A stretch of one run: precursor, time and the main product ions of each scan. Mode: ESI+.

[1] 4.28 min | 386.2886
386.2894 ... 100
383.1812 ... 26
372.1978 ... 28
367.2744 ... 45
302.8847 ... 24
299.2113 ... 31
291.9928 ... 27
290.2358 ... 30
267.0616 ... 25
255.2021 ... 31
245.0444 ... 27
241.2101 ... 27
238.9461 ... 29
231.1683 ... 25
220.1291 ... 42
206.1622 ... 27
205.1558 ... 23
199.1049 ... 29
198.0655 ... 59
157.1189 ... 32
139.0726 ... 47
109.0705 ... 41

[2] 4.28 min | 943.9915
943.9872 ... 100
924.1463 ... 13
883.5086 ... 16
824.2424 ... 14
819.7853 ... 22
721.2640 ... 15
712.6091 ... 13
641.1968 ... 19
591.3096 ... 16
539.2288 ... 14
535.2064 ... 14
524.7355 ... 16
506.1773 ... 19
503.0178 ... 22
412.9547 ... 16
376.2202 ... 19
305.2453 ... 14
235.0990 ... 20
195.0499 ... 18
191.0740 ... 18
139.0538 ... 19
95.0836 ... 20

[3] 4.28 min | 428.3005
428.3001 ... 100
422.4864 ... 5
389.2209 ... 11
375.2107 ... 12
369.2199 ... 13
323.2263 ... 14
319.9359 ... 11
304.8877 ... 18
293.2442 ... 13
289.0956 ... 17
259.1936 ... 14
255.1703 ... 8
233.0885 ... 16
207.1752 ... 16
203.1080 ... 11
195.1055 ... 12
162.1117 ... 17
143.1056 ... 22
119.0901 ... 17
114.0932 ... 21
99.0831 ... 19
91.0658 ... 19

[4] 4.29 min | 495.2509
493.2724 ... 70
459.2690 ... 66
458.2569 ... 69
443.1849 ... 80
441.2869 ... 99
431.2594 ... 82
429.1277 ... 61
424.2248 ... 58
420.9310 ... 76
410.2002 ... 100
406.3000 ... 70
403.2523 ... 61
340.2351 ... 70
337.1547 ... 65
261.2299 ... 70
261.1207 ... 58
225.0852 ... 68
177.1272 ... 78
157.1039 ... 80
149.1005 ... 62
146.1105 ... 97
145.0599 ... 70

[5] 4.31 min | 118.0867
118.0873 ... 100
108.0123 ... 21

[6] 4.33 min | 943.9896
943.9877 ... 100
940.9626 ... 28
931.8256 ... 35
924.6424 ... 24
880.3152 ... 23
863.9710 ... 26
831.3408 ... 25
826.2302 ... 23
713.3314 ... 23
637.2316 ... 25
621.8790 ... 29
609.1594 ... 26
581.1252 ... 27
428.3170 ... 23
420.1730 ... 23
351.1870 ... 23
348.1821 ... 22
301.1022 ... 29
209.0754 ... 28
191.0753 ... 30
165.0535 ... 33
137.0592 ... 26

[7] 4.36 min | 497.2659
497.2617 ... 100
383.1586 ... 36
320.2274 ... 20
319.2240 ... 29
312.7406 ... 20
261.1719 ... 19
256.2097 ... 19
190.1310 ... 22
171.1175 ... 25
168.0885 ... 22
164.9333 ... 22
147.1166 ... 30
144.0130 ... 20
142.9391 ... 24
135.1180 ... 21
133.1242 ... 21
132.9843 ... 22
132.0872 ... 19
125.0315 ... 21
123.0755 ... 21
119.0857 ... 27
93.0686 ... 20

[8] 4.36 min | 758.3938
756.3893 ... 37
753.8710 ... 52
699.3668 ... 40
677.2382 ... 40
675.3099 ... 37
555.5440 ... 35
504.1843 ... 43
476.2249 ... 40
365.1476 ... 35
349.3152 ... 44
332.1613 ... 49
309.2839 ... 54
290.2432 ... 35
283.1638 ... 49
273.2217 ... 82
272.2781 ... 41
255.2092 ... 100
251.9856 ... 44
247.1618 ... 38
205.0902 ... 35
125.0595 ... 40
86.0950 ... 38

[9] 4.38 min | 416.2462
416.2442 ... 100
390.2332 ... 27
371.2049 ... 27
343.2115 ... 28
337.1106 ... 27
321.2420 ... 35
302.1446 ... 28
301.1157 ... 25
294.2185 ... 27
291.1949 ... 26
264.2038 ... 49
263.1966 ... 35
241.2037 ... 44
234.9374 ... 32
227.1267 ... 31
220.9290 ... 27
207.1222 ... 28
195.1026 ... 27
193.1250 ... 29
191.0641 ... 28
142.9379 ... 36
99.0811 ... 33

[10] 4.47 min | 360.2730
360.2740 ... 100
345.4065 ... 5
345.2993 ... 7
342.2401 ... 8
342.2070 ... 4
341.1377 ... 9
331.7015 ... 10
323.2227 ... 6
307.1794 ... 6
283.1884 ... 7
245.1097 ... 10
222.9815 ... 10
184.0728 ... 10
163.0774 ... 16
162.1167 ... 8
155.1045 ... 7
149.0641 ... 10
146.0504 ... 8
145.0469 ... 10
144.1032 ... 14
107.0844 ... 8
85.0263 ... 17

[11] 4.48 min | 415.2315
415.2262 ... 55
401.2468 ... 29
397.2667 ... 22
297.2430 ... 73
279.2307 ... 100
261.2395 ... 25
261.2147 ... 25
243.2070 ... 37
209.1615 ... 25
199.0908 ... 22
183.1005 ... 22
181.0832 ... 23
177.1668 ... 26
177.1324 ... 24
155.1020 ... 27
153.1277 ... 20
147.1159 ... 39
128.8674 ... 27
122.0302 ... 22
109.1003 ... 29
107.0824 ... 23
95.0894 ... 20

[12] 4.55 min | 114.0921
114.1144 ... 28
114.0917 ... 100

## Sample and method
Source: Homo sapiens
MS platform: maXis
Sample: treatment: no beauty products; material: skin swab, Armpit; clinical group: healthy; method: C18 positive ESI, maXis Q-TOF; time: week 1.5
Title: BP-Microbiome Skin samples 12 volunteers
